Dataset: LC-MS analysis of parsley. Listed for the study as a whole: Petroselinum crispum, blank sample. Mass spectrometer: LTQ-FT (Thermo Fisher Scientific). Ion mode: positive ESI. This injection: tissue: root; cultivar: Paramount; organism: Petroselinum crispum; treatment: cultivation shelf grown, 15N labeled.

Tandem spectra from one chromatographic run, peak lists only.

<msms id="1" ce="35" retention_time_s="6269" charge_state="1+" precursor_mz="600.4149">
<mz_values>507.446 581.540 582.542 508.445 221.172 563.486 391.418 541.402 377.427 583.415 525.401 299.252 223.242 553.953 351.283 237.258 352.369 207.137</mz_values>
<intensity_values>100.0 91.5 44.9 33.2 19.5 14.8 14.1 12.3 11.7 9.6 9.0 8.0 7.3 7.2 6.7 6.4 6.3 6.3</intensity_values>
</msms>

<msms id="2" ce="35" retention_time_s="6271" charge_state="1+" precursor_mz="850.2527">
<mz_values>833.897 807.901 657.623 775.536 661.536 791.888 735.625 707.726 679.322 620.284 708.647 834.858 793.964 807.290 475.334 625.535 689.741 653.474</mz_values>
<intensity_values>100.0 48.7 42.8 42.4 36.1 31.8 28.9 28.6 27.3 26.8 25.6 25.1 24.0 23.4 22.4 22.2 21.9 20.7</intensity_values>
</msms>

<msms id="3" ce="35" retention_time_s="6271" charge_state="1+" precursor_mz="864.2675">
<mz_values>846.877 787.878 845.828 831.732 683.524 817.792 657.247 309.062 788.765 789.522 312.334 662.486 633.290 763.605 775.796 813.701 543.449 613.801</mz_values>
<intensity_values>100.0 92.9 81.7 79.5 65.0 58.4 54.6 49.9 46.7 42.3 40.1 37.8 37.3 36.4 36.3 35.7 35.5 35.0</intensity_values>
</msms>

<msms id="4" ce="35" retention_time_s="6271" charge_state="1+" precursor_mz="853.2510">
<mz_values>657.502 835.897 796.023 834.617 297.281 835.279 749.579 825.911 791.898 809.910 600.448 721.019 523.393 690.908 807.844 419.338 790.061 311.176</mz_values>
<intensity_values>100.0 48.3 28.9 28.9 21.3 18.5 17.5 16.8 16.7 14.8 14.4 14.3 14.2 14.1 14.1 13.3 13.3 13.0</intensity_values>
</msms>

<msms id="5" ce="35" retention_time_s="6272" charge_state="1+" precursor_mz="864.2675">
<mz_values>846.705 371.239 355.109 429.194 267.062 847.649 281.008 445.276 803.827 411.394 835.574 341.244 819.886 820.566 855.368 423.672 265.198 434.430</mz_values>
<intensity_values>100.0 84.6 83.5 58.3 37.6 35.8 34.2 31.9 31.9 29.0 27.3 25.9 24.1 23.8 23.2 22.9 21.5 20.8</intensity_values>
</msms>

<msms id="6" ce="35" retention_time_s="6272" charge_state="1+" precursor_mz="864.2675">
<mz_values>847.816 355.332 495.505 791.597 356.251 594.221 429.384 848.758 735.686 820.832 799.977 805.565 282.289 584.001 709.685 816.012 487.319 731.643</mz_values>
<intensity_values>100.0 79.2 66.2 61.0 59.5 53.8 48.7 45.5 45.4 43.2 42.4 37.3 36.1 32.5 32.2 31.1 30.4 29.4</intensity_values>
</msms>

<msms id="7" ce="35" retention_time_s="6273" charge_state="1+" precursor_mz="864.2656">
<mz_values>775.767 787.494 845.381 819.657 846.427 806.005 803.723 773.821 577.706 735.799 719.741 562.749 760.076 647.461 836.103 689.477 601.727 659.439</mz_values>
<intensity_values>100.0 67.7 55.9 49.5 47.9 31.4 31.2 29.2 28.5 26.1 26.0 24.9 23.2 22.4 21.4 20.5 19.7 19.6</intensity_values>
</msms>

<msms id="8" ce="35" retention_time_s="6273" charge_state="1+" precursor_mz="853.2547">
<mz_values>657.662 834.688 835.703 794.740 816.831 809.838 795.826 607.458 755.409 435.279 507.441 638.743 647.889 571.452 639.744 523.573 793.487 593.600</mz_values>
<intensity_values>100.0 73.4 65.3 36.9 36.9 35.6 34.0 32.2 32.1 31.3 28.5 28.5 28.4 26.6 25.6 23.8 22.3 22.1</intensity_values>
</msms>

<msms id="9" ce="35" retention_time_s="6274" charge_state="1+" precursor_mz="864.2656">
<mz_values>820.816 847.818 445.296 281.018 846.544 355.166 807.170 535.509 814.915 783.604 819.140 616.806 819.775 266.323 610.485 755.926 531.315 758.586</mz_values>
<intensity_values>100.0 96.7 84.0 80.2 77.8 64.7 58.8 50.4 44.8 44.3 42.2 38.0 37.3 35.3 34.7 33.2 32.8 32.4</intensity_values>
</msms>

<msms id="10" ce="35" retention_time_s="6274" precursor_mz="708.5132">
<mz_values>690.640 663.539 689.560 506.559 644.926 650.719 580.741 526.646 606.516 593.118 618.955 566.882 253.245 675.820 533.521 521.494 681.854 648.617</mz_values>
<intensity_values>100.0 39.1 38.3 37.0 25.1 24.7 23.9 22.5 20.7 18.7 16.4 16.4 15.6 14.7 14.4 14.0 13.7 12.6</intensity_values>
</msms>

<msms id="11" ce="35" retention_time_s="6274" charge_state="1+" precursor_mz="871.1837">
<mz_values>853.089 813.008 853.896 783.987 486.549 595.568 727.559 756.338 554.920 516.603 765.426 769.964 813.743 826.394 741.919 487.492 644.325 557.987</mz_values>
<intensity_values>100.0 84.0 63.4 43.3 30.5 29.8 29.3 25.4 24.8 24.5 24.5 22.7 22.4 19.6 19.3 19.0 18.7 18.3</intensity_values>
</msms>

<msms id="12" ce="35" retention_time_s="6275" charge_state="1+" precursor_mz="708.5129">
<mz_values>690.774 691.633 689.499 690.145 619.639 507.325 358.437 489.451 464.530 608.531 649.825 326.232 679.550 595.611 484.383 607.451 574.733 662.775</mz_values>
<intensity_values>100.0 91.5 67.3 63.2 50.4 48.5 38.4 36.8 36.8 36.4 35.9 34.2 33.8 33.7 33.2 28.9 28.5 28.2</intensity_values>
</msms>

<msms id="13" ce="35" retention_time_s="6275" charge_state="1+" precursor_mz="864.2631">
<mz_values>846.808 804.024 845.739 803.238 605.497 783.437 773.509 546.029 561.422 729.609 559.618 553.656 683.588 505.529 677.191 701.452 819.821 536.806</mz_values>
<intensity_values>100.0 64.6 60.4 38.7 33.5 24.6 22.0 21.2 21.2 20.7 19.2 18.7 18.6 17.9 17.7 16.6 14.3 14.3</intensity_values>
</msms>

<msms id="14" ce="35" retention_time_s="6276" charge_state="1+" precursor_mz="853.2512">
<mz_values>657.601 835.366 607.572 558.942 543.613 794.697 796.046 792.894 581.349 435.331 753.675 523.317 643.567 507.392 791.993 725.608 419.457 765.979</mz_values>
<intensity_values>100.0 50.5 36.9 35.1 31.7 31.2 29.3 28.6 27.4 27.2 26.8 25.4 25.2 22.2 21.0 20.6 19.9 18.9</intensity_values>
</msms>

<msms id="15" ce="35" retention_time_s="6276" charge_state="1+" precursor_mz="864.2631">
<mz_values>847.862 355.095 835.582 846.994 429.226 819.039 281.265 837.941 444.991 679.403 807.611 622.636 448.835 784.105 685.936 499.368 597.313 776.108</mz_values>
<intensity_values>100.0 73.9 44.1 42.7 31.2 26.0 25.4 25.3 24.9 24.3 24.0 20.6 19.3 18.4 18.2 17.7 16.8 16.5</intensity_values>
</msms>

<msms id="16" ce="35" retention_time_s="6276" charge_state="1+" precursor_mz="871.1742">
<mz_values>853.932 519.066 702.589 825.015 808.728 685.758 657.751 651.612 721.849 377.064 812.905 769.565 587.592 753.442 811.525 764.286 806.893 670.161</mz_values>
<intensity_values>100.0 28.6 24.5 23.2 22.7 19.6 17.9 15.2 15.1 15.1 14.9 13.6 13.1 13.1 13.1 12.9 12.9 12.5</intensity_values>
</msms>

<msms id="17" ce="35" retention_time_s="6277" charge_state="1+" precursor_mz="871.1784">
<mz_values>853.806 813.102 852.668 835.858 809.776 824.452 825.934 808.860 713.782 753.809 810.916 767.904 593.577 827.197 655.617 671.749 815.554 727.914</mz_values>
<intensity_values>100.0 59.4 55.3 44.6 43.9 30.1 25.8 25.7 23.2 22.9 20.9 15.1 14.8 13.7 13.6 13.6 13.2 12.7</intensity_values>
</msms>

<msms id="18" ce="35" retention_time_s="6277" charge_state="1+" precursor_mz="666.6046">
<mz_values>648.676 610.532 609.401 649.782 623.760 394.485 491.432 554.552 603.578 492.522 585.214 336.308 445.694 622.641 553.638 424.490 485.579 565.823</mz_values>
<intensity_values>100.0 80.8 78.0 72.5 58.7 39.6 31.6 30.3 24.9 22.7 22.7 21.4 16.4 16.3 14.7 14.2 13.7 13.6</intensity_values>
</msms>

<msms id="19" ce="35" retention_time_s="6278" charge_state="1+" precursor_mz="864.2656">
<mz_values>847.935 355.274 848.747 446.401 805.731 356.136 342.225 331.126 816.639 593.714 371.236 777.703 341.261 781.804 765.780 719.767 601.598 553.688</mz_values>
<intensity_values>100.0 63.0 61.0 60.3 53.5 45.8 40.6 39.6 38.7 38.4 38.1 35.6 34.8 33.0 31.0 28.4 28.4 28.3</intensity_values>
</msms>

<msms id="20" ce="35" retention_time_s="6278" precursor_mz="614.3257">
<mz_values>595.404 596.528 581.503 553.547 567.587 555.362 568.472 582.823 535.360 569.573 525.725 556.875 455.521 439.405 570.597 463.457 467.459 563.471</mz_values>
<intensity_values>100.0 41.3 16.2 13.8 13.7 12.2 10.8 10.6 10.0 9.6 8.2 7.8 6.0 5.8 5.6 5.4 5.3 5.2</intensity_values>
</msms>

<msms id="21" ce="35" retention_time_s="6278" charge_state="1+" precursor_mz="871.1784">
<mz_values>853.851 854.761 835.621 783.872 713.755 829.006 332.942 784.832 811.802 773.020 785.518 814.074 349.341 809.963 595.734 813.446 683.818 825.906</mz_values>
<intensity_values>100.0 43.3 43.1 34.9 30.8 30.8 25.2 23.6 23.3 22.6 22.3 20.3 18.8 18.8 18.7 17.5 17.3 16.5</intensity_values>
</msms>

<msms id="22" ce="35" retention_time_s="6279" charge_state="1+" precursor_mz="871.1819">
<mz_values>853.891 852.691 782.711 826.676 751.805 810.745 624.563 797.169 701.741 355.317 784.065 785.542 728.760 469.428 825.196 568.513 699.447 435.411</mz_values>
<intensity_values>100.0 52.0 49.2 40.4 27.2 25.9 24.9 22.9 22.9 22.3 22.1 22.1 22.0 21.9 20.6 19.8 19.7 19.5</intensity_values>
</msms>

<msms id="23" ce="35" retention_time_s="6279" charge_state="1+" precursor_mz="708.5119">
<mz_values>690.803 690.104 691.558 505.399 666.724 671.328 632.819 375.300 547.888 600.197 583.205 327.127 651.816 533.411 452.292 412.862 580.480 624.644</mz_values>
<intensity_values>100.0 43.5 18.7 18.4 16.5 16.2 15.5 14.7 14.7 14.0 13.6 13.2 12.8 11.7 10.9 10.2 9.9 9.1</intensity_values>
</msms>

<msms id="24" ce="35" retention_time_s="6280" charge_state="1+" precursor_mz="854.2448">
<mz_values>835.959 795.775 657.249 551.577 765.686 796.645 419.401 508.106 681.572 463.424 836.915 431.345 629.947 695.404 807.871 523.634 810.012 413.444</mz_values>
<intensity_values>100.0 91.0 66.8 57.0 46.3 33.2 30.1 29.0 28.1 26.6 25.5 25.3 24.6 24.2 23.2 22.4 21.4 20.4</intensity_values>
</msms>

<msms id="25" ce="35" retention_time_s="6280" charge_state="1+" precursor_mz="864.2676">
<mz_values>847.710 355.245 591.892 848.572 805.674 609.623 356.303 479.377 341.006 601.234 637.438 664.330 481.449 696.388 749.684 519.549 430.207 721.615</mz_values>
<intensity_values>100.0 83.8 64.0 59.4 53.8 45.3 42.1 42.0 39.1 33.9 31.4 30.4 30.1 29.2 28.0 27.9 26.9 26.6</intensity_values>
</msms>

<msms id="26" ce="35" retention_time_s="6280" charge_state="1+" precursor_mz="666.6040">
<mz_values>610.408 647.952 649.697 648.707 621.529 604.609 552.380 395.094 385.042 576.695 352.208 630.450 578.977 546.382 463.372 464.505 495.260 424.226</mz_values>
<intensity_values>100.0 74.3 34.2 28.6 27.7 26.6 23.3 20.3 19.3 18.9 18.8 17.8 17.6 17.1 16.1 16.0 15.8 15.2</intensity_values>
</msms>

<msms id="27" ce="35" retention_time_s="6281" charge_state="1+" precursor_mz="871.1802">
<mz_values>853.767 811.573 854.850 814.023 826.692 784.810 810.082 671.751 769.711 783.991 629.697 419.305 503.597 837.553 741.428 655.365 699.886 577.938</mz_values>
<intensity_values>100.0 71.4 69.8 50.3 46.6 44.2 41.9 36.8 35.2 32.7 30.9 28.7 28.1 28.0 25.6 25.0 24.5 23.9</intensity_values>
</msms>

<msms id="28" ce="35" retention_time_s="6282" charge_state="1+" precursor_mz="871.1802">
<mz_values>854.934 855.773 827.849 838.735 814.883 812.948 811.776 822.847 638.936 774.729 843.458 829.842 836.739 828.921 809.777 785.881 729.968 772.159</mz_values>
<intensity_values>100.0 76.5 44.0 43.3 34.1 30.9 28.8 27.4 26.4 25.1 25.0 23.6 22.3 22.1 21.0 19.3 18.7 18.6</intensity_values>
</msms>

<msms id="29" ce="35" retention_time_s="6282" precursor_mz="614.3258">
<mz_values>595.438 596.459 567.508 568.690 535.343 325.265 553.547 483.526 513.555 569.516 581.415 469.419 556.557 555.575 554.590 335.364 365.207 570.931</mz_values>
<intensity_values>100.0 42.4 35.8 22.0 11.2 9.5 9.5 9.2 8.8 8.2 8.1 7.6 6.8 6.7 6.5 6.4 6.2 6.1</intensity_values>
</msms>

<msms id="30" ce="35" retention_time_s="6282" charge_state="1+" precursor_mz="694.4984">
<mz_values>675.913 635.600 676.737 647.695 534.639 658.925 607.214 650.627 495.319 556.147 590.823 677.703 609.808 593.552 476.663 359.264 649.570 323.270</mz_values>
<intensity_values>100.0 55.4 38.6 37.6 34.6 29.6 26.4 25.3 23.7 22.2 21.4 19.8 16.2 16.0 15.3 14.5 14.3 13.6</intensity_values>
</msms>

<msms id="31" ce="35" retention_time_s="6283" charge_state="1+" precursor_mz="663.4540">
<mz_values>607.375 551.415 495.399 645.593 644.554 604.658 543.979 517.664 497.490 491.534 505.544 605.526 646.495 631.249 560.654 518.454 563.241 634.816</mz_values>
<intensity_values>100.0 57.0 6.8 4.9 3.9 3.1 2.8 2.4 2.3 2.2 2.1 1.9 1.7 1.6 1.4 1.3 1.3 1.3</intensity_values>
</msms>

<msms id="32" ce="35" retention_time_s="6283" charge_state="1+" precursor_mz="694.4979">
<mz_values>675.691 676.636 507.340 631.658 650.297 527.417 678.222 463.323 602.662 495.727 369.317 624.297 632.824 347.387 660.307 600.765 568.180 455.792</mz_values>
<intensity_values>100.0 44.2 32.9 31.9 30.5 28.7 23.7 23.0 22.0 19.6 18.4 18.0 17.2 16.2 15.4 14.4 12.6 12.6</intensity_values>
</msms>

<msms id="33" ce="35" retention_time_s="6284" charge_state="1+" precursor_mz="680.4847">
<mz_values>661.512 662.521 591.706 634.351 395.372 609.669 651.695 243.005 644.462 648.465 637.265 409.251 638.006 491.489 577.572 343.663 582.730 361.294</mz_values>
<intensity_values>100.0 92.3 39.4 33.7 29.0 28.4 24.3 21.6 21.4 20.7 20.4 19.8 19.8 18.8 18.5 17.9 15.8 15.3</intensity_values>
</msms>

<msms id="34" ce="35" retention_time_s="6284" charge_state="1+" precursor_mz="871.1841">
<mz_values>853.624 854.575 811.886 813.837 769.519 835.739 405.499 825.488 671.507 783.646 843.796 808.124 826.197 809.785 741.742 639.675 785.620 757.613</mz_values>
<intensity_values>100.0 55.5 52.9 38.9 30.1 29.8 29.2 28.4 28.2 27.6 27.5 25.9 25.4 24.8 22.6 22.5 22.2 19.3</intensity_values>
</msms>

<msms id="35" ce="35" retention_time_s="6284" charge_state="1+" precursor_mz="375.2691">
<mz_values>213.047 291.237 357.323 319.319 171.089 185.183 305.261 195.163 290.237 187.065 356.359 143.024 263.240 235.239 277.179 295.247 239.175 315.356</mz_values>
<intensity_values>100.0 86.5 74.6 55.2 44.5 40.0 39.8 38.3 35.9 34.8 33.6 33.6 28.2 27.2 26.9 23.3 23.0 21.3</intensity_values>
</msms>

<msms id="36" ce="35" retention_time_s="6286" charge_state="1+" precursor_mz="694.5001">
<mz_values>675.467 676.070 631.827 577.546 635.624 590.610 602.478 410.343 505.716 437.380 617.539 676.792 666.630 288.107 663.678 605.655 606.603 493.395</mz_values>
<intensity_values>100.0 51.1 32.7 32.6 28.8 27.3 26.6 25.1 24.1 24.0 20.0 19.4 18.9 18.5 17.5 15.2 15.2 15.2</intensity_values>
</msms>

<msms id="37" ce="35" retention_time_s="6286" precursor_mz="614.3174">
<mz_values>595.454 596.369 567.605 568.630 535.321 539.579 555.695 483.264 425.290 481.436 441.375 585.556 569.676 351.119 553.640 423.292 525.415 514.334</mz_values>
<intensity_values>100.0 24.9 20.5 16.8 14.9 14.8 12.5 10.9 10.9 10.4 9.3 9.0 8.9 8.7 8.7 8.2 8.1 7.8</intensity_values>
</msms>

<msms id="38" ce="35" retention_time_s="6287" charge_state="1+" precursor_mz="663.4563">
<mz_values>607.446 551.332 495.413 644.583 645.604 497.690 617.543 603.586 507.390 518.673 536.849 506.213 605.468 620.449</mz_values>
<intensity_values>100.0 51.3 8.5 3.5 3.5 2.1 1.7 1.5 1.3 1.1 1.1 1.1 1.0 1.0</intensity_values>
</msms>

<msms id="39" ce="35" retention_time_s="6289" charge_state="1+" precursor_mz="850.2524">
<mz_values>832.041 832.834 775.473 789.516 595.675 423.514 807.728 561.657 677.751 760.570 803.839 702.637 792.806 251.244 551.682 675.395 635.466 636.502</mz_values>
<intensity_values>100.0 62.6 62.5 56.9 51.5 47.9 45.0 43.6 42.4 36.4 35.4 35.3 32.8 32.3 31.5 31.1 29.8 29.2</intensity_values>
</msms>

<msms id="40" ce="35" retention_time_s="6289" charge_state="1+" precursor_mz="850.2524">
<mz_values>832.497 833.609 814.658 815.915 765.737 805.596 793.734 806.672 547.320 648.017 679.680 804.685 789.901 704.914 775.576 787.054 319.332 501.280</mz_values>
<intensity_values>100.0 94.3 54.4 45.2 44.9 43.0 40.3 35.9 34.5 33.5 32.1 31.0 27.8 27.5 26.5 26.4 23.4 23.1</intensity_values>
</msms>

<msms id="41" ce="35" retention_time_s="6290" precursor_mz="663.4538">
<mz_values>607.517 551.500 645.005 645.728 495.550 497.900 605.467 616.836 525.592 604.196 619.892 618.546 603.311 559.708 601.825 375.436 631.360 477.410</mz_values>
<intensity_values>100.0 48.2 9.1 8.8 6.4 2.4 2.4 2.2 1.8 1.7 1.7 1.6 1.5 1.5 1.4 1.4 1.3 1.3</intensity_values>
</msms>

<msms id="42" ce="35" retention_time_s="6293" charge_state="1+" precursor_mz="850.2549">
<mz_values>831.791 703.451 793.085 789.528 379.255 759.613 595.683 819.715 719.822 791.869 773.804 635.698 429.970 832.885 545.491 505.475 500.711 691.667</mz_values>
<intensity_values>100.0 39.4 36.5 31.7 27.6 27.4 27.3 26.3 25.7 25.6 25.3 25.3 24.8 24.2 22.3 21.9 21.0 20.7</intensity_values>
</msms>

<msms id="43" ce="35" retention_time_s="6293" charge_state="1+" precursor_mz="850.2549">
<mz_values>833.583 832.673 793.826 727.695 790.115 806.572 819.763 791.003 442.331 762.622 720.854 661.836 543.373 804.593 692.599 621.507 779.963 371.133</mz_values>
<intensity_values>100.0 72.0 55.9 51.9 43.7 38.1 33.5 31.9 30.4 29.1 27.8 27.0 25.2 24.8 24.7 24.2 24.1 23.1</intensity_values>
</msms>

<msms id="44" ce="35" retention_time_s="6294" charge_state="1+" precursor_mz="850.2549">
<mz_values>791.663 834.272 833.484 595.582 765.950 697.683 751.869 551.711 807.789 805.704 775.731 778.246 808.711 815.654 593.484 539.832 717.478 749.638</mz_values>
<intensity_values>100.0 99.1 92.6 58.6 52.5 49.3 47.9 42.5 40.4 37.6 37.3 35.1 32.8 32.1 31.5 31.4 28.9 28.3</intensity_values>
</msms>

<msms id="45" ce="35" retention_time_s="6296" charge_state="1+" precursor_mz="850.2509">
<mz_values>789.603 721.650 831.788 832.670 605.555 817.413 813.731 733.668 803.696 421.367 805.854 595.587 372.250 550.029 800.275 436.149 793.667 759.694</mz_values>
<intensity_values>100.0 58.7 55.4 49.1 46.2 46.1 42.8 41.7 38.9 37.4 30.3 30.1 28.6 27.7 27.4 26.5 26.0 24.9</intensity_values>
</msms>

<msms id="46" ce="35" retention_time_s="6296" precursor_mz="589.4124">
<mz_values>571.552 570.549 411.348 347.341 543.612 553.634 263.062 437.420 531.669 431.391 527.450 529.581 349.393 393.478 335.278 351.170 486.572 383.370</mz_values>
<intensity_values>100.0 15.9 14.5 11.2 7.7 7.3 6.0 5.9 5.2 5.2 4.9 4.8 4.3 4.2 4.2 3.9 3.9 3.7</intensity_values>
</msms>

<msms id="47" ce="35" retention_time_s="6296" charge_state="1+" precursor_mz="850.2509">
<mz_values>595.382 833.516 621.399 806.023 762.283 790.898 774.603 792.763 729.755 832.790 776.157 788.290 607.405 787.469 292.060 465.246 418.221 636.725</mz_values>
<intensity_values>100.0 98.6 95.3 80.5 80.0 79.0 71.4 70.4 61.0 55.1 52.8 49.6 49.4 48.1 47.8 43.7 41.4 40.1</intensity_values>
</msms>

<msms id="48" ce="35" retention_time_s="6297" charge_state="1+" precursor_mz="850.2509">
<mz_values>833.766 793.805 595.424 763.788 815.573 748.962 723.608 807.527 557.310 551.477 794.713 521.382 596.549 698.961 770.771 422.171 735.934 719.644</mz_values>
<intensity_values>100.0 63.1 60.3 49.9 49.2 41.9 38.7 33.0 32.5 29.7 28.5 25.5 25.2 24.5 24.4 22.9 21.9 21.2</intensity_values>
</msms>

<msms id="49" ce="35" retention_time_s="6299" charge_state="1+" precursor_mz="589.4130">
<mz_values>571.585 411.291 570.709 347.335 393.343 527.445 263.257 553.642 486.482 349.210 203.068 531.598 437.445 543.711 552.837 365.308 391.433 313.310</mz_values>
<intensity_values>100.0 21.8 18.8 10.9 9.9 7.8 6.7 6.3 6.1 6.0 5.6 5.5 4.7 4.5 4.4 4.0 4.0 3.8</intensity_values>
</msms>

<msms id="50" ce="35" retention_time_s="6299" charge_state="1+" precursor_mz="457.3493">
<mz_values>439.367 327.156 383.172 325.258 369.330 425.146 397.187 393.222 438.336 267.264 407.199 411.308 261.177 399.242 295.279 309.273 375.377 251.157</mz_values>
<intensity_values>100.0 48.2 38.1 34.9 28.2 28.2 26.7 26.7 25.0 21.9 19.9 19.7 18.6 18.5 17.7 16.7 16.6 14.6</intensity_values>
</msms>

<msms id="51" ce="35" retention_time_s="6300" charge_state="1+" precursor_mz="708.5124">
<mz_values>691.778 597.592 663.584 691.102 606.968 603.652 601.767 531.618 625.561 665.697 567.882 418.121 693.442 555.460 563.851 619.438 578.434 647.799</mz_values>
<intensity_values>100.0 68.0 45.9 41.1 24.0 17.1 17.0 16.5 15.2 14.0 13.5 12.4 12.1 10.7 10.6 10.3 10.2 10.0</intensity_values>
</msms>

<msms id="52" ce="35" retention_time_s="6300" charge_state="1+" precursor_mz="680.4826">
<mz_values>661.653 621.560 508.493 506.782 423.370 619.610 437.503 624.614 541.339 662.812 651.825 663.498 519.428 580.380 473.324 318.948 644.593 542.482</mz_values>
<intensity_values>100.0 98.1 80.0 73.1 71.4 69.8 65.8 65.6 61.7 60.4 59.9 56.2 46.4 45.3 42.3 42.1 40.8 40.4</intensity_values>
</msms>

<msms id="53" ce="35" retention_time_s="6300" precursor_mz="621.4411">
<mz_values>411.359 603.564 410.402 602.556 561.477 295.234 589.481 563.659 575.131 588.463 349.352 562.670 559.594 518.321 519.525 560.594 433.378 505.518</mz_values>
<intensity_values>100.0 52.7 48.3 42.2 27.0 24.0 23.8 19.0 17.3 11.5 10.3 9.8 9.3 8.0 6.9 6.5 6.0 5.8</intensity_values>
</msms>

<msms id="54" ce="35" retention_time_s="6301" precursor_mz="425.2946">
<mz_values>347.401 407.413 393.396 336.958 165.216 241.044 361.659 406.363 367.263 408.487 215.240 328.775</mz_values>
<intensity_values>100.0 88.2 60.3 50.4 39.3 37.4 34.5 30.2 28.9 27.3 25.9 20.1</intensity_values>
</msms>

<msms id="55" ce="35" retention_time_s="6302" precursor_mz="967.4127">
<mz_values>930.759 908.154 798.499 658.828 821.949 919.118</mz_values>
<intensity_values>100.0 95.9 94.7 79.0 71.8 35.8</intensity_values>
</msms>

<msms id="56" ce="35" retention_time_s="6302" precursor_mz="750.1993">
<mz_values>485.497 731.585 439.431 732.541 311.188 553.617 531.340 582.537</mz_values>
<intensity_values>100.0 45.4 32.1 32.1 30.1 28.4 23.5 23.5</intensity_values>
</msms>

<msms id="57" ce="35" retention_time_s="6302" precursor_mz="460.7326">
<mz_values>193.026 207.166 225.081 404.338 443.371 419.229 405.496 442.374 197.065 191.229 431.369 425.479 424.450 181.120 187.065 446.666 358.912 375.368</mz_values>
<intensity_values>100.0 76.2 40.3 33.8 30.7 28.2 20.6 19.2 18.1 16.4 14.7 14.1 12.5 12.4 8.5 7.9 7.9 7.6</intensity_values>
</msms>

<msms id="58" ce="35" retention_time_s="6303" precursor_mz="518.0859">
<mz_values>500.252 369.151 499.216 501.731 390.106 491.371 221.168 490.669 471.537 347.157 264.320 373.281 495.691 371.231 312.332 462.567 186.185 344.713</mz_values>
<intensity_values>100.0 62.8 56.8 35.7 30.8 30.0 28.3 27.4 26.2 24.9 21.8 21.6 18.4 16.3 15.9 13.3 12.3 11.0</intensity_values>
</msms>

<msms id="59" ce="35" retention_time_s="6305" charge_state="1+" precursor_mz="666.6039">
<mz_values>649.092 311.383 635.368 504.297 445.301 648.106 518.336 275.719 636.544 483.277 574.995 651.092 557.396 486.665 552.386 356.690 620.332 603.651</mz_values>
<intensity_values>100.0 94.5 85.7 81.2 72.5 52.2 49.2 43.4 34.6 30.6 27.8 27.8 26.5 25.2 25.2 23.5 20.4 20.2</intensity_values>
</msms>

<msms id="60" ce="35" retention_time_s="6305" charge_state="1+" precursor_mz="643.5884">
<mz_values>481.202 615.708 591.193 422.736 626.711 335.772 602.018 564.186 589.077 625.286 455.494 567.908 390.264 471.050 596.010 602.874 281.016 621.410</mz_values>
<intensity_values>100.0 97.4 55.3 55.0 49.0 46.9 44.1 42.2 35.1 34.1 31.3 30.6 22.8 22.1 21.7 21.6 21.5 19.6</intensity_values>
</msms>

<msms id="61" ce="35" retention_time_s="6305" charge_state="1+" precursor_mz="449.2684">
<mz_values>431.145 402.857 351.140 337.161 335.370 393.260 433.055 299.292 386.347 440.734 395.712 408.133 420.892 418.379 305.305 426.965 280.179 434.217</mz_values>
<intensity_values>100.0 93.7 65.1 40.5 40.2 35.4 35.2 34.2 25.0 24.3 23.3 22.9 22.7 20.4 17.8 17.3 16.9 16.7</intensity_values>
</msms>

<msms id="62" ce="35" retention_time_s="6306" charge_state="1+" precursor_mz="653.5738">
<mz_values>637.037 636.246 634.999 482.515 279.084 638.109 399.127 606.831 593.333 553.009 415.149 562.996 490.916 481.336 275.882 600.685 338.792 311.350</mz_values>
<intensity_values>100.0 95.7 70.1 68.1 61.5 47.4 35.8 29.5 28.0 27.3 24.0 24.0 21.0 20.0 18.3 18.1 17.6 15.7</intensity_values>
</msms>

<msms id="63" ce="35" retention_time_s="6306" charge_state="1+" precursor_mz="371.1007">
<mz_values>290.060 355.091 281.091 289.180 144.975 290.819 310.835 209.005 126.952 279.832</mz_values>
<intensity_values>100.0 36.0 12.7 9.1 2.6 2.0 1.6 1.5 1.3 1.3</intensity_values>
</msms>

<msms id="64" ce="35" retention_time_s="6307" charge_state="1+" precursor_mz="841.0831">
<mz_values>786.987 624.948 632.010 507.280 446.989 520.921 624.082 463.043 548.961 498.978 571.848 668.243 823.164 786.094 643.071 822.286 681.979 505.046</mz_values>
<intensity_values>100.0 64.3 58.8 42.7 39.2 38.5 32.8 31.0 30.7 27.4 27.0 26.8 25.8 23.0 20.7 20.4 19.4 19.3</intensity_values>
</msms>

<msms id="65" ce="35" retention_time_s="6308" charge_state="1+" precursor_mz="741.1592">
<mz_values>458.920 488.974 399.073 579.020 560.944 278.993 519.033 471.079 503.301 722.511 569.589 723.361 578.331 338.887 648.385 309.195 502.360 543.071</mz_values>
<intensity_values>100.0 80.5 70.2 45.7 43.8 34.3 23.8 20.7 12.5 12.3 12.1 10.7 9.0 7.8 7.8 6.4 6.0 4.7</intensity_values>
</msms>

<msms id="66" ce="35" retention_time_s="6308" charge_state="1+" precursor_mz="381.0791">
<mz_values>201.024 219.055 182.112 362.982 339.683 198.097 321.037 290.339 358.861 183.132 181.066 287.096 322.959 328.265 298.951 269.138 286.317 371.749</mz_values>
<intensity_values>100.0 87.3 80.1 62.1 40.8 24.9 20.1 16.5 13.8 13.6 13.5 12.6 12.2 11.1 11.0 10.8 10.7 9.9</intensity_values>
</msms>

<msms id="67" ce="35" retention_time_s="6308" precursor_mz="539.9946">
<mz_values>499.076 197.040 521.931 378.085 360.044 503.769 476.163 494.105 522.704 420.377 511.297 498.431 450.320 509.596 519.759 196.003 516.169 525.072</mz_values>
<intensity_values>100.0 51.0 41.3 32.2 31.3 17.9 17.3 13.9 13.8 13.7 13.6 12.9 12.8 12.2 11.7 10.7 10.2 10.0</intensity_values>
</msms>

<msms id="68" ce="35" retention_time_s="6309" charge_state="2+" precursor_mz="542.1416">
<mz_values>741.196 371.113 496.049 290.056 478.097 501.014 524.259 579.192 361.816 740.524 498.510 379.721 281.098 369.885 513.334 488.845 288.820 521.377</mz_values>
<intensity_values>100.0 75.7 74.8 54.2 25.3 21.6 18.1 13.6 11.2 10.2 8.5 8.2 8.0 7.6 7.0 6.1 5.8 5.5</intensity_values>
</msms>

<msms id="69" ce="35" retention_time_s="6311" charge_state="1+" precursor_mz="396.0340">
<mz_values>276.071 306.046 377.830 354.880 336.068 233.936 366.116 355.833 197.174 367.402 288.023 338.023 368.308 374.779 378.870 351.053 347.931 372.682</mz_values>
<intensity_values>100.0 62.8 27.4 14.5 10.4 9.6 9.0 8.9 6.1 5.6 5.4 5.1 3.9 3.5 3.3 3.0 2.8 2.6</intensity_values>
</msms>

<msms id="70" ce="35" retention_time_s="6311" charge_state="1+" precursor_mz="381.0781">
<mz_values>339.924 362.728 359.822 371.737 182.069 360.736 336.900 368.981 339.227 219.044 352.932 335.369 201.063 351.863 357.077 198.164 332.933 322.040</mz_values>
<intensity_values>100.0 87.9 68.9 64.7 55.7 47.4 37.0 32.0 29.6 28.3 26.9 23.7 23.7 20.3 19.7 17.3 15.9 15.4</intensity_values>
</msms>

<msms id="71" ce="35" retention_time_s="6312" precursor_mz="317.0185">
<mz_values>275.770 299.038 272.938 286.751 256.953 307.068 274.050 296.135 271.902 302.317 289.237 285.129 307.881 260.868 268.956 293.911 270.943 289.844</mz_values>
<intensity_values>100.0 65.0 35.4 29.5 24.7 23.5 22.9 17.4 16.8 13.4 11.2 9.5 8.7 8.3 7.8 7.7 7.5 6.8</intensity_values>
</msms>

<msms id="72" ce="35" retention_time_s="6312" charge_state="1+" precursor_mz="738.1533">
<mz_values>719.436 691.976 679.955 722.669 703.536 723.351 690.015 575.869 396.090 721.776 501.103 608.449 696.849 698.564 629.072 706.935 455.702 515.850</mz_values>
<intensity_values>100.0 93.4 52.9 52.6 47.5 44.6 41.4 37.1 36.3 35.6 34.6 33.3 33.3 32.8 31.2 28.1 26.7 26.6</intensity_values>
</msms>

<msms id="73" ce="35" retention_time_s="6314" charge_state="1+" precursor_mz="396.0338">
<mz_values>276.022 377.897 306.081 354.965 366.199 375.171 234.041 378.932 355.831 197.030 351.998 288.043 381.200 373.732 351.360 368.946 383.670 375.901</mz_values>
<intensity_values>100.0 54.5 53.0 45.9 16.0 14.1 12.0 11.5 9.4 7.4 7.3 7.1 6.2 6.1 5.8 5.6 5.3 5.3</intensity_values>
</msms>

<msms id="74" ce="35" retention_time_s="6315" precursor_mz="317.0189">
<mz_values>298.981 275.990 272.854 273.915 289.001 256.781 286.994 258.979 307.811 275.212 271.198 232.913 281.006 289.853 288.244 279.874 295.939 276.899</mz_values>
<intensity_values>100.0 62.3 53.0 29.6 27.8 25.4 22.8 22.0 20.6 18.9 16.5 15.7 9.7 8.2 7.8 6.8 5.9 5.9</intensity_values>
</msms>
